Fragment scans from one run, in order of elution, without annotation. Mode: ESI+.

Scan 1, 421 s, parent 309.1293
90.977 / 3
98.984 / 4
111.026 / 9
137.069 / 15
202.895 / 20
220.906 / 56
221.906 / 12
222.905 / 2
238.916 / 9
239.111 / 2
243.922 / 5
309.131 / 100

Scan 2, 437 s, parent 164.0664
82.014 / 21
100.024 / 100
105.033 / 9
115.087 / 11
118.035 / 35
123.040 / 19
141.051 / 7
149.012 / 5

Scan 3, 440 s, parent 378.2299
189.005 / 17
199.025 / 5
243.090 / 24
261.102 / 16
268.910 / 6
286.919 / 4
319.196 / 27
335.149 / 6
336.169 / 6
337.166 / 9
337.204 / 100
355.215 / 65
378.231 / 6

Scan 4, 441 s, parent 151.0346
77.999 / 7
78.999 / 9
87.004 / 36
88.004 / 82
96.021 / 7
97.009 / 51
98.013 / 5
99.014 / 7
100.024 / 15
105.026 / 7
106.014 / 4
108.056 / 24
110.020 / 13
111.020 / 100
113.071 / 25
113.964 / 19
115.964 / 18
119.063 / 64
128.019 / 15
131.974 / 7
133.975 / 12
138.980 / 15

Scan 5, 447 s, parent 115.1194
56.050 / 14
58.065 / 100
87.092 / 65

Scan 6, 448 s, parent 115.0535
56.050 / 14
58.065 / 100
87.092 / 68

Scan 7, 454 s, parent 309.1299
81.075 / 2
84.980 / 2
90.977 / 11
137.069 / 4
202.896 / 3
220.907 / 16
221.910 / 2
309.131 / 100

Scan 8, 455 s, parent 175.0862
133.930 / 17
143.065 / 14
151.941 / 26
152.071 / 100
161.076 / 11

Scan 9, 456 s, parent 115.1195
56.050 / 13
58.065 / 100
87.092 / 70

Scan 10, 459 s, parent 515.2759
59.082 / 4
203.021 / 20
341.177 / 9
359.187 / 22
369.209 / 7
387.221 / 5
399.183 / 6
413.199 / 39
415.214 / 100
433.225 / 70
451.235 / 36
456.240 / 9
469.246 / 56
474.251 / 5

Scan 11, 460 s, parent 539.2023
162.907 / 100
203.021 / 14
399.183 / 9
413.198 / 21
414.202 / 9
415.214 / 32
416.217 / 11
433.226 / 17
434.228 / 7
451.238 / 6
469.249 / 12

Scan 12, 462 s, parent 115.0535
56.050 / 13
58.065 / 100
87.092 / 64

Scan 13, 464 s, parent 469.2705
335.166 / 22
336.187 / 4
337.182 / 100
355.192 / 74
378.207 / 16
451.261 / 36

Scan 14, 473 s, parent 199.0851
74.096 / 7
74.938 / 5
115.964 / 100
116.968 / 4
117.959 / 17
133.975 / 24
135.970 / 6
156.991 / 8
158.154 / 5

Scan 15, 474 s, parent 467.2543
322.202 / 4
351.161 / 13
353.176 / 20
357.147 / 14
358.149 / 15
371.187 / 100
385.174 / 9
394.205 / 12

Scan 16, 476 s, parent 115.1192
56.050 / 12
58.065 / 100
87.092 / 65

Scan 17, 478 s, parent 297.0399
113.071 / 78
171.021 / 52
187.017 / 30
189.032 / 26
201.072 / 16
205.027 / 8
212.048 / 8
215.011 / 100
228.020 / 28
230.035 / 5
233.022 / 45
256.038 / 14
274.025 / 16

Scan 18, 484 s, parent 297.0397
113.071 / 69
171.021 / 50
187.016 / 30
189.032 / 25
201.072 / 10
205.027 / 9
212.048 / 8
215.011 / 100
228.020 / 28
233.022 / 45
256.038 / 12
256.263 / 6
274.025 / 13

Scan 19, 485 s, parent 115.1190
56.050 / 13
58.065 / 100
87.092 / 63

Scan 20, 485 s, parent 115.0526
56.050 / 12
58.065 / 100
87.092 / 67

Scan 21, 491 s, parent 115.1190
56.050 / 13
58.065 / 100
87.092 / 66

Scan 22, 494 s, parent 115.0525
56.050 / 15
58.065 / 100
87.092 / 69

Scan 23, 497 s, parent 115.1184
56.050 / 13
58.065 / 100
87.092 / 65

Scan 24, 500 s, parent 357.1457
80.948 / 32
113.071 / 100
116.953 / 25
125.925 / 24
292.137 / 27
314.712 / 26

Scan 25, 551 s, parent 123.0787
82.053 / 100
123.080 / 6

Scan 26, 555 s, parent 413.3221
65.939 / 1
82.898 / 1
309.965 / 1
371.162 / 19
372.165 / 12
413.324 / 100

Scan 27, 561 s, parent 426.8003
90.977 / 100
385.178 / 7
386.183 / 4

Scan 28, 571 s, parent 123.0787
81.045 / 5
82.053 / 100
123.079 / 6

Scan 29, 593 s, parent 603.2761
69.988 / 7
142.939 / 48
273.195 / 7
286.980 / 9
467.893 / 8
483.328 / 27
523.322 / 28
533.147 / 9
595.014 / 8
603.279 / 100

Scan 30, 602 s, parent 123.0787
81.045 / 7
82.053 / 100
123.079 / 5

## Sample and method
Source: Nasua nasua
Mass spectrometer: Q Exactive
Preparation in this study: Feces (10% w/v in anaerobic PBS-glycerol) extracted overnight in 50% methanol; foods given in vitro pepsin/pancreatin digestion. Acquity UPLC I-Class coupled to Q Exactive Orbitrap, DDA.
Sample: material: feces; method: LC-MS/MS, Q Exactive, DDA; extract: 50% methanol
Title: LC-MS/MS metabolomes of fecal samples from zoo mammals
